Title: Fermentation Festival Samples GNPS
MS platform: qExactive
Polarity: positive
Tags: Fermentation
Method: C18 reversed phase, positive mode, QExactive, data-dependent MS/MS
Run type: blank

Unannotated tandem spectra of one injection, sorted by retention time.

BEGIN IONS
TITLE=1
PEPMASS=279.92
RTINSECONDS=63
228.913 999
200.919 670
256.908 444
150.027 433
149.023 389
274.916 382
218.928 279
246.925 250
274.888 80
210.902 73
182.908 70
220.803 55
END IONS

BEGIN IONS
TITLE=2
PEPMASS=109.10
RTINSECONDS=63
109.101 999
107.086 55
END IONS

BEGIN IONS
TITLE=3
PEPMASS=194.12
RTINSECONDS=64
194.117 999
170.973 634
135.044 416
141.970 325
142.978 191
156.957 65
116.966 61
118.954 38
152.962 27
188.924 25
136.112 21
147.957 21
107.050 19
END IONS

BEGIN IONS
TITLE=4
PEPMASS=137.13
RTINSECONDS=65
137.132 999
109.065 560
109.101 312
114.971 300
END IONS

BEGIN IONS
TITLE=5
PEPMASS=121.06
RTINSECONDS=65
115.970 999
105.070 53
105.045 42
116.966 35
END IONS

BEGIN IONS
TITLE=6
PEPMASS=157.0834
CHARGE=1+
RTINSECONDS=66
157.084 999
126.955 162
139.112 139
111.081 119
121.101 104
144.965 92
133.951 56
116.966 42
129.069 40
111.117 39
115.964 28
END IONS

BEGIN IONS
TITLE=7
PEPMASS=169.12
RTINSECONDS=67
107.086 999
151.112 447
123.117 320
109.101 221
117.966 200
169.122 167
116.966 161
140.982 156
109.065 122
105.070 96
141.055 96
133.101 93
145.961 48
123.080 44
111.044 33
111.081 32
128.019 29
151.076 27
END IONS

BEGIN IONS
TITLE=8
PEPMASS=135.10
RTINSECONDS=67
107.086 999
107.050 228
105.070 119
109.065 92
116.966 35
117.070 30
119.086 28
END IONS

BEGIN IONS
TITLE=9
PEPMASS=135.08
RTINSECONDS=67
107.086 999
135.080 271
107.049 193
116.967 79
105.070 41
119.086 28
117.070 27
109.065 26
END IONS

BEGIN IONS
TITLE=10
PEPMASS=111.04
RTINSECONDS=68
111.081 999
111.044 593
END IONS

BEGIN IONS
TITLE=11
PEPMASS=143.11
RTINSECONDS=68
120.024 999
114.965 166
143.107 162
116.966 129
117.966 123
102.013 118
125.096 105
113.964 90
118.963 88
101.950 74
119.961 36
107.086 36
140.982 36
132.977 31
END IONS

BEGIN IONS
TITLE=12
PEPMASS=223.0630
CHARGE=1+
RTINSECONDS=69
149.023 999
199.996 120
177.054 106
194.908 102
223.063 98
150.087 62
END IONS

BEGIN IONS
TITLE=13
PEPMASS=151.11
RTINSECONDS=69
107.086 999
151.112 560
128.019 447
109.101 373
117.967 251
105.070 198
123.081 172
116.966 163
109.065 160
133.101 152
123.117 139
143.965 136
140.982 122
110.009 60
134.959 41
146.030 39
100.025 33
138.158 30
END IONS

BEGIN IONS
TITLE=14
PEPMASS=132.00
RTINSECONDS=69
122.019 999
113.964 801
104.009 52
132.004 24
END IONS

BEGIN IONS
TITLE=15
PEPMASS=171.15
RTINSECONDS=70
171.149 999
141.970 112
142.979 37
125.096 36
153.127 34
135.117 34
116.967 33
153.091 32
147.957 31
111.044 28
107.086 25
111.080 17
100.958 15
END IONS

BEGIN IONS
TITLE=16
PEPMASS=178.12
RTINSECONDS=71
178.122 999
119.049 205
172.953 150
154.941 91
113.964 23
136.931 23
137.950 19
END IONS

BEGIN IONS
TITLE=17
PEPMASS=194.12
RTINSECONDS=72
194.117 999
170.973 620
135.044 407
141.970 310
142.978 176
156.957 74
147.957 63
116.966 31
107.049 31
152.962 21
144.998 20
118.955 20
100.944 15
151.063 14
100.049 14
END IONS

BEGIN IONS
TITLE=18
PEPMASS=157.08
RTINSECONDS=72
157.084 999
126.955 183
139.112 162
111.081 118
121.101 115
133.950 99
139.075 65
111.117 52
115.963 39
142.978 35
129.070 32
END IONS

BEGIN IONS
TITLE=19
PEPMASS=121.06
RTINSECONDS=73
115.970 999
105.070 60
END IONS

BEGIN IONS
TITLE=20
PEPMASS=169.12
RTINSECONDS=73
107.086 999
151.112 425
123.117 320
117.966 221
109.102 193
140.982 168
169.122 129
133.101 115
116.966 106
145.961 50
141.055 40
105.070 34
111.081 31
123.080 31
109.065 29
109.029 27
155.969 25
END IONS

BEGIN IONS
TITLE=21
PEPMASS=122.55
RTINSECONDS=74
116.966 999
117.966 494
105.033 77
END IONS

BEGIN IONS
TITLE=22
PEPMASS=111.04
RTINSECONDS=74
111.081 999
111.044 539
END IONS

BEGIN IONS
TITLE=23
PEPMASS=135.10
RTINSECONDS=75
107.086 999
107.049 214
105.070 103
116.967 52
119.086 43
109.065 36
117.070 29
END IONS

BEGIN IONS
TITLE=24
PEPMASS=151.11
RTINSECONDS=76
107.086 999
151.112 585
128.019 418
109.101 394
109.065 333
117.966 259
105.070 180
133.101 168
140.983 164
143.965 150
123.080 137
116.966 84
110.009 82
123.117 68
134.959 54
148.977 40
100.024 39
132.954 35
END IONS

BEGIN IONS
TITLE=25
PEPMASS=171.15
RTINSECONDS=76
171.149 999
141.970 108
153.127 61
125.096 38
107.086 34
142.979 31
135.117 29
116.966 29
109.102 24
118.955 20
119.962 18
159.873 17
136.129 16
101.123 16
END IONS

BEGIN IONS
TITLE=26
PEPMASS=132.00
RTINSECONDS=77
122.019 999
113.964 666
104.009 48
132.004 42
108.958 22
END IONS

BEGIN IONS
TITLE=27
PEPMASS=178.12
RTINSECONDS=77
178.122 999
119.049 245
172.953 139
154.941 98
136.931 21
146.996 20
120.868 20
END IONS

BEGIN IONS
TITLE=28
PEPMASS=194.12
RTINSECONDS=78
194.117 999
170.973 507
135.044 353
141.970 289
142.978 189
156.957 90
116.967 58
118.954 33
119.963 26
147.957 26
188.924 24
152.963 22
107.049 20
END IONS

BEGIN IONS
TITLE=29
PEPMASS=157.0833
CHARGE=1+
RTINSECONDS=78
157.083 999
126.956 139
139.112 125
111.081 58
139.075 53
121.101 41
116.966 39
129.069 36
111.117 35
115.964 33
102.921 29
END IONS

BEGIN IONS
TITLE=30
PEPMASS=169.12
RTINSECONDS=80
107.086 999
151.111 326
109.101 211
123.117 191
117.966 156
169.122 153
116.966 148
140.982 105
133.101 87
123.081 39
151.075 35
109.065 33
141.054 32
145.961 27
111.080 24
145.998 22
105.070 22
END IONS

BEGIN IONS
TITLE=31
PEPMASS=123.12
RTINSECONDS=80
117.966 999
123.117 815
116.966 303
105.034 164
103.877 46
END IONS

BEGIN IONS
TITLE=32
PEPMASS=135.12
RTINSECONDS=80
107.086 999
135.117 284
107.050 158
105.070 132
116.966 28
119.085 20
END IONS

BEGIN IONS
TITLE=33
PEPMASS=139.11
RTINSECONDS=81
115.970 999
116.966 125
139.112 73
121.029 63
114.971 35
121.101 23
END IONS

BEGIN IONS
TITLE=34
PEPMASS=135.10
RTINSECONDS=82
107.086 999
107.049 193
105.070 106
116.967 41
109.065 39
END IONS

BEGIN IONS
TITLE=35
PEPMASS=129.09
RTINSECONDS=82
111.081 999
129.091 771
101.060 492
112.112 144
111.117 139
END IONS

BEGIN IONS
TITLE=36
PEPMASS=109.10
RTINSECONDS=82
109.101 999
109.065 421
109.076 160
END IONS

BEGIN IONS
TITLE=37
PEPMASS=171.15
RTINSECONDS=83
171.149 999
141.970 116
142.979 89
107.086 70
125.096 69
116.967 29
135.116 28
153.127 28
111.044 28
111.081 21
109.101 18
153.091 18
END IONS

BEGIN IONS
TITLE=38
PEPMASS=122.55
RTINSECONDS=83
116.966 999
117.966 438
105.034 108
END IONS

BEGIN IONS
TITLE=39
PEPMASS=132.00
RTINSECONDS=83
122.019 999
113.964 579
108.958 29
101.025 21
END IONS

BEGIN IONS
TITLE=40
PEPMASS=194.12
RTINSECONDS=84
194.117 999
170.973 548
135.044 314
141.970 246
142.978 174
156.957 62
118.954 51
147.957 34
116.966 33
107.049 27
188.926 21
END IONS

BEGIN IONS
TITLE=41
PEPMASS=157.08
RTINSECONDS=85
157.083 999
126.955 167
111.081 136
139.111 134
133.949 65
129.070 55
121.102 51
144.965 45
139.075 42
115.965 35
116.966 31
END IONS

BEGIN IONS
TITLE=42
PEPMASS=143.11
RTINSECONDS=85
120.024 999
114.966 127
102.013 118
117.966 106
143.107 105
116.967 103
125.096 99
118.963 88
101.950 80
113.964 79
107.086 30
119.961 28
140.983 24
END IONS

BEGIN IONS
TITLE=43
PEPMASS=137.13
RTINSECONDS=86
137.132 999
109.065 396
114.971 267
109.101 136
119.049 67
END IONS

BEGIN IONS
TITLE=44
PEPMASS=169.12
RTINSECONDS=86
107.086 999
151.111 415
123.117 330
109.101 212
116.966 188
117.966 182
169.122 160
140.982 136
133.101 109
109.065 48
141.055 46
123.081 42
145.962 36
111.044 33
105.070 30
142.983 25
108.047 24
END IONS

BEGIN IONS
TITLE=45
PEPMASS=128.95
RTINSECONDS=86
128.951 999
111.081 489
101.060 247
105.955 44
107.084 34
END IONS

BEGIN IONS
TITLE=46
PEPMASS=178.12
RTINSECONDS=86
178.122 999
119.049 251
172.953 150
154.941 102
130.890 17
108.887 16
END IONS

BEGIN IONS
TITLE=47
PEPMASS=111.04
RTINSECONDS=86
111.081 999
111.044 443
END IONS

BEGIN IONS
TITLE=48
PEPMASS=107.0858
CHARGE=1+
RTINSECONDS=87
107.086 999
105.070 555
105.045 62
END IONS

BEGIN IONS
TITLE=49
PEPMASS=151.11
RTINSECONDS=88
107.086 999
151.112 515
128.019 315
109.102 243
133.101 238
109.065 235
117.966 182
105.070 152
123.117 135
123.080 132
140.982 120
143.965 116
116.966 65
134.959 44
110.009 42
100.025 34
133.028 31
END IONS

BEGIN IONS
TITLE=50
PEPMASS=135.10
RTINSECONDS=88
107.086 999
107.049 180
105.070 112
109.065 52
116.966 39
104.976 35
END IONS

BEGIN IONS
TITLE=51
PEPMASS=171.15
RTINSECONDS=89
171.149 999
141.970 105
142.979 94
107.086 63
116.967 41
153.127 38
111.044 37
125.096 31
111.081 30
153.090 29
135.117 23
147.957 23
109.101 22
148.018 19
144.083 16
END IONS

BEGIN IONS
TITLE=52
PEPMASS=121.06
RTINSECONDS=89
115.970 999
105.070 48
END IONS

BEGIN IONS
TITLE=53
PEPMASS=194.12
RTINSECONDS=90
194.117 999
170.973 506
135.044 391
141.970 301
142.978 137
156.957 75
116.966 70
118.955 66
147.957 25
188.925 20
107.049 19
END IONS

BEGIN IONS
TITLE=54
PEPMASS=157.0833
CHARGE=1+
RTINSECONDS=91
157.083 999
139.112 155
126.955 116
139.075 65
121.101 65
111.117 55
133.950 52
111.081 40
116.966 36
151.961 35
144.965 33
END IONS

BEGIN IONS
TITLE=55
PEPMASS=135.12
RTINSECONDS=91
107.086 999
135.116 249
107.049 180
105.070 140
104.877 25
END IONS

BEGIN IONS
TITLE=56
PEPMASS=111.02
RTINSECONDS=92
111.081 999
111.044 616
END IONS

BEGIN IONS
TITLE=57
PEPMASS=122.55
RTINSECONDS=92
116.966 999
117.966 470
105.034 108
104.009 27
END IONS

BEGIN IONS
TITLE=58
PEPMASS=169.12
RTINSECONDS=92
107.086 999
151.112 313
123.117 217
109.101 183
117.966 178
140.982 163
116.966 161
169.122 103
133.101 88
109.065 77
145.961 40
123.081 34
141.054 32
155.969 32
105.070 28
125.060 21
END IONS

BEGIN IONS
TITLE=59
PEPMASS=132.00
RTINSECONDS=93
122.019 999
113.964 822
104.009 26
END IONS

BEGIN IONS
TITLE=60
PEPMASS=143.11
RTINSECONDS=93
120.024 999
114.967 216
143.106 134
116.967 121
117.966 119
102.013 116
125.096 108
118.963 107
101.950 105
140.982 72
113.964 69
132.975 31
107.086 29
119.961 26
125.060 20
END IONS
